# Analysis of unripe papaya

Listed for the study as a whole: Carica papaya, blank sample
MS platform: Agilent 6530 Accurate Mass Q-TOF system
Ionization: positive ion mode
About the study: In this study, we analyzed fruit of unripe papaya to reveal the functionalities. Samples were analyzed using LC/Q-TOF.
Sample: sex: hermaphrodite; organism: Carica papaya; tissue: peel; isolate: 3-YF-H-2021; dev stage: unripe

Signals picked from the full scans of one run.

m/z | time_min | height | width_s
114.091 | 2.14 | 5.2e3 | 6
296.132 | 2.14 | 3.3e3 | 9
253.117 | 2.15 | 3.2e3 | 8
81.938 | 2.18 | 5.3e3 | 23
175.976 | 2.18 | 3.6e3 | 20
158.001 | 2.18 | 3.5e3 | 10
140.954 | 2.19 | 4.1e3 | 27
121.051 | 2.21 | 3.2e4 | 20
295.112 | 2.23 | 3.1e3 | 8
109.032 | 2.24 | 3.4e3 | 5
922.010 | 2.24 | 1.3e5 | 20
193.930 | 2.25 | 3.4e3 | 19
174.076 | 2.26 | 8.2e3 | 6
158.000 | 2.28 | 4.1e3 | 11
249.071 | 2.31 | 8.3e3 | 5
122.964 | 2.31 | 7.2e3 | 217
182.982 | 2.34 | 3.6e3 | 22
280.139 | 2.35 | 4.0e4 | 10
262.128 | 2.36 | 1.4e4 | 9
172.976 | 2.39 | 6.3e3 | 5
189.989 | 2.39 | 3.1e3 | 3
128.952 | 2.40 | 5.2e3 | 43
118.086 | 2.40 | 7.1e4 | 6
72.081 | 2.40 | 1.9e4 | 6
277.972 | 2.44 | 4.0e3 | 8
321.961 | 2.45 | 1.1e4 | 7
113.964 | 2.47 | 8.5e3 | 12
229.974 | 2.48 | 2.0e4 | 9
322.969 | 2.48 | 7.2e3 | 8
293.008 | 2.49 | 3.3e3 | 7
502.115 | 2.51 | 3.3e3 | 12
263.091 | 2.51 | 4.7e3 | 2
263.088 | 2.52 | 4.3e3 | 5
924.014 | 2.56 | 4.7e3 | 20
922.010 | 2.60 | 1.3e5 | 20
121.051 | 2.60 | 3.1e4 | 20
139.050 | 2.61 | 6.3e3 | 7
175.976 | 2.61 | 4.7e3 | 193
141.958 | 2.62 | 2.4e4 | 244
97.969 | 2.62 | 7.5e3 | 242
157.966 | 2.63 | 3.4e3 | 33
158.000 | 2.64 | 4.7e3 | 30
72.938 | 2.65 | 4.7e3 | 77
206.065 | 2.70 | 1.6e4 | 6
924.014 | 2.70 | 4.5e3 | 20
922.010 | 2.71 | 1.4e5 | 21
308.089 | 2.73 | 5.3e3 | 6
256.127 | 2.73 | 6.8e3 | 5
274.092 | 2.74 | 3.3e4 | 6
238.070 | 2.74 | 3.9e3 | 6
256.081 | 2.75 | 4.0e3 | 7
123.055 | 2.76 | 9.3e3 | 5
96.961 | 2.76 | 3.9e3 | 27
158.965 | 2.77 | 1.7e4 | 218
307.084 | 2.77 | 7.0e3 | 8
923.012 | 2.81 | 2.5e4 | 21
130.967 | 2.89 | 3.2e3 | 95
226.144 | 2.89 | 4.2e4 | 4
229.154 | 2.90 | 3.3e3 | 3
314.093 | 2.90 | 6.2e3 | 3
130.051 | 2.91 | 6.3e4 | 3
344.134 | 2.91 | 1.2e4 | 4
165.055 | 2.91 | 8.7e3 | 4
123.045 | 2.91 | 3.5e3 | 4
428.166 | 2.91 | 3.2e3 | 5
182.081 | 2.92 | 4.3e4 | 4
136.075 | 2.92 | 7.9e3 | 4
139.051 | 2.92 | 7.2e3 | 3
268.104 | 2.92 | 4.5e3 | 4
294.155 | 2.92 | 3.7e4 | 8
202.144 | 2.92 | 1.9e4 | 4
276.145 | 2.92 | 1.1e4 | 9
229.976 | 2.92 | 3.5e3 | 4
121.051 | 2.93 | 3.0e4 | 21
176.091 | 2.94 | 5.4e3 | 4
182.984 | 2.97 | 3.1e3 | 2
429.150 | 3.04 | 4.4e3 | 6
132.102 | 3.06 | 8.3e4 | 5
86.097 | 3.06 | 1.6e4 | 5
228.159 | 3.24 | 1.6e4 | 6
922.010 | 3.31 | 1.4e5 | 20
121.051 | 3.31 | 3.4e4 | 20
182.982 | 3.35 | 3.2e3 | 17
133.104 | 3.36 | 5.5e3 | 7
132.102 | 3.37 | 7.3e4 | 6
86.097 | 3.37 | 1.3e4 | 6
232.980 | 3.44 | 3.1e3 | 41
228.159 | 3.57 | 3.4e3 | 8
184.060 | 3.62 | 3.9e3 | 7
121.051 | 3.63 | 3.2e4 | 20
922.010 | 3.66 | 1.3e5 | 20
924.013 | 3.98 | 4.5e3 | 20
922.010 | 4.01 | 1.3e5 | 20
121.051 | 4.01 | 3.1e4 | 20
270.133 | 4.26 | 6.3e3 | 10
922.010 | 4.37 | 1.5e5 | 20
121.051 | 4.37 | 3.4e4 | 20
924.014 | 4.62 | 4.5e3 | 20
923.012 | 4.69 | 2.7e4 | 21
922.010 | 4.72 | 1.3e5 | 20
